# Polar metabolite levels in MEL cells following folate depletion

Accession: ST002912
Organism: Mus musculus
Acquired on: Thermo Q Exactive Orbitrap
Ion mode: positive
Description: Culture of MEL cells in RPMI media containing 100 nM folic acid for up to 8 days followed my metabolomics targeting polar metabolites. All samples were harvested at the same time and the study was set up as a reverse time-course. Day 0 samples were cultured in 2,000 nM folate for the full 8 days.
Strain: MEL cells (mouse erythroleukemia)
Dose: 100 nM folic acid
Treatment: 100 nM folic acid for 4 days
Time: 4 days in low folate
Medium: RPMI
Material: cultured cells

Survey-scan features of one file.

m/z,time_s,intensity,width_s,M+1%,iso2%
128.953,424,1.6e5,31,-,-
133.134,424,7.9e4,54,-,-
257.153,424,6.7e4,16,-,-
272.138,424,6.4e4,18,-,-
186.034,424,5.8e4,33,-,-
156.987,424,5.6e4,21,-,-
112.112,424,5.5e4,24,-,-
396.394,424,5.3e4,5,-,-
140.002,426,6.9e5,28,-,-
165.051,426,5.9e5,31,15,15
188.176,426,4.8e5,204,10,-
129.139,426,1.5e5,29,-,-
149.013,426,1.5e5,56,-,-
158.012,426,1.3e5,23,-,-
98.975,426,1.1e5,29,-,-
199.001,426,7.7e4,21,-,-
246.074,426,7.7e4,28,-,-
245.149,426,7.0e4,73,-,-
198.087,426,6.3e4,15,-,-
146.081,426,6.3e4,21,-,-
274.106,426,6.2e4,19,-,-
222.055,426,6.0e4,22,-,-
245.233,426,5.5e4,23,-,-
224.128,426,5.3e4,14,-,-
124.024,429,2.8e5,27,-,-
241.079,429,1.4e5,12,-,-
142.035,429,1.4e5,33,-,-
230.006,429,1.1e5,33,-,-
273.048,429,9.5e4,13,-,-
154.134,429,7.6e4,35,-,-
145.170,429,6.6e4,37,-,-
204.995,429,6.2e4,21,-,-
260.233,429,5.4e4,10,-,-
184.060,429,5.3e4,11,-,-
307.122,430,1.4e5,10,7,-
160.181,431,8.9e4,74,-,-
219.080,431,7.2e4,14,-,-
240.207,431,6.4e4,12,-,-
168.069,431,6.1e4,21,-,-
253.129,432,8.3e4,7,-,-
397.181,433,7.5e5,7,13,-
250.139,433,6.0e5,6,-,-
261.144,433,5.6e5,8,11,-
227.064,433,5.3e5,9,-,-
248.113,433,4.5e5,16,-,-
188.055,433,3.9e5,9,-,-
234.144,433,3.7e5,7,-,-
284.074,433,2.9e5,6,-,-
172.060,433,2.7e5,7,-,-
170.092,433,2.2e5,11,-,-
327.166,433,2.0e5,8,-,-
390.079,433,1.4e5,6,-,-
371.192,433,1.4e5,10,-,-
396.087,433,1.3e5,7,-,-
84.044,433,1.2e5,12,-,-
201.087,433,1.2e5,9,-,-
367.197,433,1.1e5,10,-,-
141.066,433,1.0e5,16,-,-
341.182,433,1.0e5,8,-,-
188.092,433,1.0e5,12,-,-
175.108,433,1.0e5,9,-,-
262.091,433,9.6e4,19,-,-
288.203,433,9.1e4,13,-,-
170.081,433,9.0e4,12,-,-
230.102,433,8.7e4,9,-,-
281.076,433,8.1e4,9,-,-
151.012,433,7.5e4,43,-,-
233.915,433,7.0e4,16,-,-
475.216,433,6.6e4,5,-,-
345.177,433,5.9e4,7,-,-
142.086,433,5.9e4,27,-,-
295.128,433,5.7e4,11,-,-
203.183,433,5.6e4,57,-,-
316.102,434,5.5e5,7,16,-
307.150,434,5.2e5,7,14,-
357.177,434,1.6e5,8,-,-
346.054,434,1.4e5,7,-,-
314.123,434,9.1e4,8,-,-
334.113,435,7.7e5,7,16,-
282.083,435,5.6e5,8,11,-
311.087,435,3.3e5,7,-,-
467.187,435,2.8e5,6,25,-
320.145,435,2.4e5,5,-,-
377.155,435,2.3e5,6,-,-
176.038,435,2.0e5,11,-,-
157.061,435,1.8e5,9,-,-
191.103,435,1.5e5,9,-,-
304.150,435,1.3e5,7,-,-
191.066,435,1.1e5,52,-,-
250.051,435,9.4e4,11,-,-
274.140,435,8.3e4,5,-,-
252.144,435,8.0e4,17,-,-
174.076,435,7.2e4,11,-,-
281.174,435,6.7e4,7,-,-
129.066,435,6.4e4,12,-,-
489.357,435,6.1e4,7,-,-
339.179,435,6.1e4,25,-,-
290.159,435,5.8e4,7,-,-
359.204,435,5.6e4,9,-,-
257.186,435,5.3e4,16,-,-
146.980,438,5.4e5,103,-,-
123.097,438,3.1e5,9,-,-
212.212,438,2.2e5,81,-,-
144.138,438,1.8e5,276,-,-
228.232,438,1.1e5,20,-,-
260.197,438,1.0e5,11,-,-
155.107,438,8.5e4,11,-,-
253.103,438,8.3e4,15,-,-
241.059,438,7.2e4,14,-,-
282.222,438,7.1e4,7,-,-
172.097,438,6.7e4,24,-,-
290.123,438,6.7e4,15,-,-
316.211,438,6.4e4,7,-,-
308.117,438,6.2e4,9,-,-
271.226,438,5.7e4,9,-,-
331.161,438,5.6e4,8,-,-
266.076,438,5.5e4,5,-,-
242.125,440,6.0e5,18,-,-
158.045,440,4.7e5,11,-,-
170.096,440,2.5e5,301,-,-
127.050,440,1.4e5,7,-,-
570.456,440,1.2e5,9,-,-
284.099,440,1.1e5,9,-,-
292.114,440,9.7e4,11,-,-
310.176,440,9.2e4,14,-,-
190.035,440,8.6e4,11,-,-
370.222,440,6.8e4,7,-,-
439.383,440,6.5e4,7,-,-
274.165,440,5.9e4,11,-,-
399.346,440,5.7e4,14,-,-
530.275,440,5.6e4,16,-,-
264.107,440,5.6e4,7,-,-
414.271,440,5.3e4,7,-,-
241.117,442,6.6e5,21,-,-
290.134,442,2.5e5,8,-,-
116.053,442,2.3e5,16,-,-
87.092,442,2.2e5,372,-,-
221.017,442,2.2e5,23,-,-
148.097,442,1.8e5,36,-,-
236.998,442,1.2e5,18,-,-
197.053,442,1.2e5,11,-,-
255.008,442,1.0e5,11,-,-
414.247,442,9.5e4,7,-,-
498.280,442,7.9e4,9,-,-
472.364,442,7.9e4,9,-,-
352.061,442,7.6e4,11,-,-
294.122,442,7.2e4,7,-,-
394.222,442,6.8e4,7,-,-
304.175,442,6.7e4,16,-,-
330.070,442,6.7e4,7,-,-
368.424,442,6.7e4,7,-,-
343.186,442,6.3e4,7,-,-
257.223,442,6.3e4,7,-,-
537.535,442,6.1e4,7,-,-
292.154,442,5.8e4,7,-,-
258.109,442,5.4e4,9,-,-
210.196,445,7.4e5,64,-,-
327.158,445,7.1e5,21,15,-
138.053,445,5.7e5,14,-,-
219.019,445,4.4e5,21,-,-
122.080,445,4.0e5,18,-,-
354.202,445,3.6e5,21,-,-
761.587,445,2.9e5,39,-,-
353.120,445,2.7e5,34,-,-
124.089,445,2.3e5,14,-,-
329.098,445,2.1e5,16,5,-
140.126,445,2.1e5,275,-,-
186.196,445,1.9e5,71,-,-
291.640,445,1.5e5,11,-,-
277.199,445,1.3e5,11,-,-
514.314,445,1.3e5,9,-,-
407.177,445,1.3e5,9,-,-
100.112,445,1.2e5,16,-,-
326.018,445,1.2e5,7,-,-
468.389,445,1.0e5,7,-,-
408.368,445,9.7e4,11,-,-
409.269,445,9.2e4,7,-,-
389.214,445,8.9e4,7,-,-
281.135,445,8.6e4,9,-,-
158.118,445,8.4e4,75,-,-
267.120,445,7.7e4,11,-,-
301.285,445,7.3e4,7,-,-
254.175,445,7.3e4,7,-,-
355.186,445,6.4e4,9,-,-
314.095,445,6.4e4,9,-,-
160.034,447,3.6e5,14,-,-
228.087,447,2.7e5,14,-,-
114.111,447,2.0e5,32,-,-
158.092,447,1.9e5,18,-,-
343.174,447,1.5e5,18,-,-
501.389,447,1.5e5,17,14,-
442.243,447,1.1e5,7,-,-
388.253,447,1.0e5,7,-,-
355.116,447,9.2e4,9,26,-
98.096,447,9.1e4,23,-,-
347.156,447,8.8e4,7,-,-
284.206,447,7.5e4,7,-,-
311.185,447,6.9e4,7,-,-
116.062,449,6.7e5,11,-,-
116.079,449,4.9e5,11,-,-
